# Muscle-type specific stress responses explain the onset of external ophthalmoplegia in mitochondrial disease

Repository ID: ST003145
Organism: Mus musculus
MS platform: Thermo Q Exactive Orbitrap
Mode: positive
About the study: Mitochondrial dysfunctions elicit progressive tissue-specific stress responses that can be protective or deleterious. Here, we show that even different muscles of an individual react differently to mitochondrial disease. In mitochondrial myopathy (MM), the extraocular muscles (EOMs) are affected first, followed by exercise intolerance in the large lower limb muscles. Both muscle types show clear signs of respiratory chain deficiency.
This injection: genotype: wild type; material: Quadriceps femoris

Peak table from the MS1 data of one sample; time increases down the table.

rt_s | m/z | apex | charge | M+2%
195 | 123.043 | 1.7e5 | - | -
196 | 123.044 | 2.0e5 | - | -
196 | 123.069 | 1.8e5 | - | -
197 | 82.053 | 1.9e6 | 1 | -
198 | 74.060 | 3.0e5 | - | -
198 | 56.050 | 2.9e5 | - | -
198 | 217.107 | 1.9e5 | - | -
199 | 303.074 | 9.5e5 | - | -
203 | 123.051 | 1.4e6 | - | -
203 | 196.170 | 1.3e6 | 1 | -
203 | 74.071 | 4.9e5 | - | -
203 | 95.060 | 2.1e5 | - | -
208 | 102.091 | 2.6e5 | - | -
209 | 82.053 | 2.1e6 | - | -
209 | 331.209 | 2.6e5 | - | -
210 | 123.200 | 1.3e5 | - | -
213 | 272.186 | 1.3e6 | 1 | -
213 | 273.167 | 5.5e5 | - | -
213 | 210.170 | 1.5e5 | - | -
213 | 95.024 | 1.4e5 | - | -
215 | 248.222 | 3.4e5 | 1 | -
217 | 74.071 | 5.6e5 | - | -
217 | 123.092 | 4.1e5 | - | -
217 | 241.155 | 2.7e5 | - | -
217 | 144.927 | 1.7e5 | - | -
219 | 74.096 | 2.8e6 | - | -
219 | 114.091 | 2.4e6 | 1 | -
219 | 114.066 | 1.8e6 | - | -
219 | 193.144 | 4.8e5 | - | -
219 | 176.074 | 4.6e5 | - | -
219 | 104.107 | 3.9e5 | - | -
219 | 214.253 | 2.4e5 | - | -
219 | 318.264 | 1.4e5 | - | -
219 | 67.029 | 1.4e5 | - | -
221 | 251.185 | 8.6e5 | - | -
221 | 227.175 | 7.6e5 | - | -
221 | 216.232 | 5.2e5 | - | -
221 | 309.227 | 4.1e5 | - | -
221 | 287.052 | 2.7e5 | - | -
222 | 82.053 | 2.6e6 | - | -
222 | 182.154 | 1.6e6 | - | -
222 | 146.118 | 5.6e5 | - | -
223 | 186.149 | 2.4e6 | - | -
223 | 319.136 | 2.2e6 | - | -
223 | 402.233 | 2.2e6 | - | -
223 | 146.081 | 2.1e6 | 1 | -
223 | 85.065 | 1.8e6 | - | -
223 | 232.191 | 1.5e6 | - | -
223 | 188.128 | 1.5e6 | - | -
223 | 352.232 | 1.5e6 | - | -
223 | 210.110 | 1.4e6 | - | -
223 | 286.111 | 1.4e6 | - | -
223 | 196.064 | 1.4e6 | - | -
223 | 203.139 | 1.4e6 | - | -
223 | 233.149 | 1.2e6 | - | -
223 | 332.243 | 1.1e6 | - | -
223 | 251.137 | 1.0e6 | - | -
223 | 261.121 | 9.0e5 | - | -
223 | 239.106 | 8.6e5 | - | -
223 | 57.070 | 8.6e5 | - | -
223 | 425.200 | 7.4e5 | - | -
223 | 192.069 | 7.4e5 | - | -
223 | 288.217 | 7.1e5 | - | -
223 | 297.154 | 6.9e5 | - | -
223 | 288.133 | 6.8e5 | - | -
223 | 128.107 | 6.2e5 | - | -
223 | 124.087 | 6.0e5 | - | -
223 | 202.486 | 5.9e5 | - | -
223 | 204.123 | 5.6e5 | - | -
223 | 128.071 | 5.5e5 | - | -
223 | 140.071 | 5.2e5 | - | -
223 | 168.138 | 5.1e5 | - | -
223 | 201.952 | 4.9e5 | - | -
223 | 245.099 | 4.6e5 | - | -
223 | 196.097 | 4.5e5 | - | -
223 | 125.071 | 4.3e5 | - | -
223 | 59.049 | 3.9e5 | - | -
223 | 202.410 | 3.7e5 | - | -
223 | 62.059 | 3.4e5 | - | -
223 | 91.687 | 3.3e5 | - | -
223 | 150.058 | 3.3e5 | - | -
223 | 57.069 | 3.1e5 | - | -
223 | 161.092 | 3.0e5 | - | -
223 | 182.118 | 2.5e5 | - | -
224 | 253.128 | 2.4e6 | - | -
224 | 153.066 | 2.4e6 | - | -
224 | 304.212 | 2.1e6 | - | -
224 | 286.176 | 2.0e6 | - | -
224 | 189.124 | 2.0e6 | - | -
224 | 381.384 | 1.5e6 | 1 | -
224 | 80.049 | 1.5e6 | - | -
224 | 105.042 | 1.4e6 | - | -
224 | 175.048 | 1.2e6 | - | -
224 | 170.118 | 1.2e6 | - | -
224 | 269.161 | 1.1e6 | - | -
224 | 218.046 | 1.1e6 | - | -
224 | 116.107 | 1.1e6 | - | -
224 | 184.170 | 9.8e5 | - | -
224 | 79.042 | 9.3e5 | - | -
224 | 171.063 | 8.6e5 | - | -
224 | 276.217 | 8.5e5 | - | -
224 | 164.082 | 8.1e5 | - | -
224 | 287.061 | 7.3e5 | - | -
224 | 119.060 | 6.9e5 | - | -
224 | 308.158 | 6.1e5 | - | -
224 | 178.159 | 6.0e5 | - | -
224 | 443.211 | 5.3e5 | - | -
224 | 201.875 | 5.0e5 | - | -
224 | 58.065 | 4.8e5 | - | -
224 | 129.052 | 4.8e5 | - | -
224 | 182.081 | 4.3e5 | - | -
224 | 180.102 | 4.3e5 | - | -
224 | 140.107 | 3.8e5 | - | -
224 | 193.108 | 3.7e5 | - | -
224 | 136.062 | 3.4e5 | - | -
224 | 78.034 | 3.1e5 | - | -
224 | 158.118 | 3.1e5 | - | -
224 | 198.112 | 3.0e5 | - | -
225 | 202.196 | 1.9e6 | - | -
225 | 202.260 | 1.2e6 | - | -
225 | 289.138 | 7.0e5 | - | -
225 | 229.116 | 7.0e5 | - | -
225 | 221.051 | 5.9e5 | - | -
225 | 113.071 | 4.8e5 | - | -
225 | 106.029 | 3.5e5 | - | -
225 | 58.065 | 3.4e5 | - | -
225 | 84.064 | 2.9e5 | - | -
225 | 152.071 | 2.9e5 | - | -
225 | 200.164 | 2.2e5 | - | -
226 | 70.042 | 2.4e6 | - | -
226 | 60.045 | 1.0e6 | - | -
226 | 127.087 | 8.8e5 | - | -
226 | 124.076 | 6.6e5 | - | -
226 | 320.243 | 5.8e5 | - | -
226 | 149.082 | 4.6e5 | - | -
226 | 379.368 | 3.3e5 | - | -
227 | 207.134 | 2.2e6 | - | -
227 | 158.154 | 1.9e6 | - | -
227 | 69.047 | 1.8e6 | - | -
227 | 166.086 | 1.7e6 | - | -
227 | 226.129 | 1.5e6 | - | -
227 | 121.040 | 1.4e6 | - | -
227 | 134.081 | 8.0e5 | - | -
227 | 275.123 | 4.8e5 | - | -
227 | 358.918 | 4.7e5 | - | -
227 | 146.027 | 4.4e5 | - | -
227 | 86.060 | 3.1e5 | - | -
227 | 188.201 | 2.7e5 | - | -
227 | 167.074 | 2.5e5 | - | -
227 | 275.197 | 2.2e5 | - | -
227 | 146.092 | 2.2e5 | - | -
227 | 156.138 | 1.7e5 | - | -
227 | 225.090 | 1.7e5 | - | -
229 | 250.093 | 2.6e6 | 1 | -
229 | 147.998 | 4.5e5 | - | -
229 | 271.075 | 4.4e5 | - | -
229 | 128.949 | 4.4e5 | - | -
229 | 273.167 | 3.0e5 | - | -
229 | 159.014 | 3.0e5 | - | -
229 | 215.125 | 2.6e5 | - | -
229 | 147.076 | 2.2e5 | - | -
229 | 235.921 | 2.1e5 | - | -
229 | 303.145 | 1.4e5 | - | -
229 | 363.239 | 1.4e5 | - | -
229 | 205.143 | 1.3e5 | - | -
230 | 126.055 | 1.3e6 | - | -
230 | 142.072 | 8.1e5 | - | -
230 | 149.071 | 7.4e5 | - | -
230 | 140.082 | 6.6e5 | - | -
230 | 176.092 | 3.0e5 | - | -
230 | 446.846 | 2.0e5 | - | -
230 | 228.232 | 1.7e5 | - | -
230 | 208.133 | 1.6e5 | - | -
231 | 124.039 | 4.3e5 | - | -
231 | 178.053 | 2.8e5 | - | -
231 | 203.223 | 2.1e5 | - | -
231 | 150.077 | 1.6e5 | - | -
231 | 150.055 | 1.5e5 | - | -
231 | 297.922 | 1.3e5 | - | -
232 | 247.129 | 4.2e5 | - | -
232 | 168.066 | 3.1e5 | - | -
232 | 231.079 | 2.6e5 | - | -
232 | 144.102 | 1.7e5 | - | -
233 | 156.063 | 2.8e6 | 1 | -
233 | 106.086 | 1.8e6 | 1 | -
233 | 116.071 | 1.5e6 | 1 | -
233 | 178.045 | 4.0e5 | - | -
233 | 128.959 | 3.7e5 | - | -
233 | 195.077 | 3.4e5 | - | -
233 | 199.073 | 2.3e5 | - | -
233 | 331.209 | 2.2e5 | - | -
233 | 109.032 | 2.0e5 | - | -
233 | 338.342 | 1.7e5 | - | -
233 | 241.116 | 1.6e5 | - | -
234 | 174.113 | 7.6e5 | 1 | -
234 | 156.102 | 6.0e5 | - | -
234 | 208.939 | 3.7e5 | - | -
234 | 359.104 | 3.6e5 | - | -
234 | 424.864 | 2.9e5 | - | -
234 | 139.073 | 2.5e5 | - | -
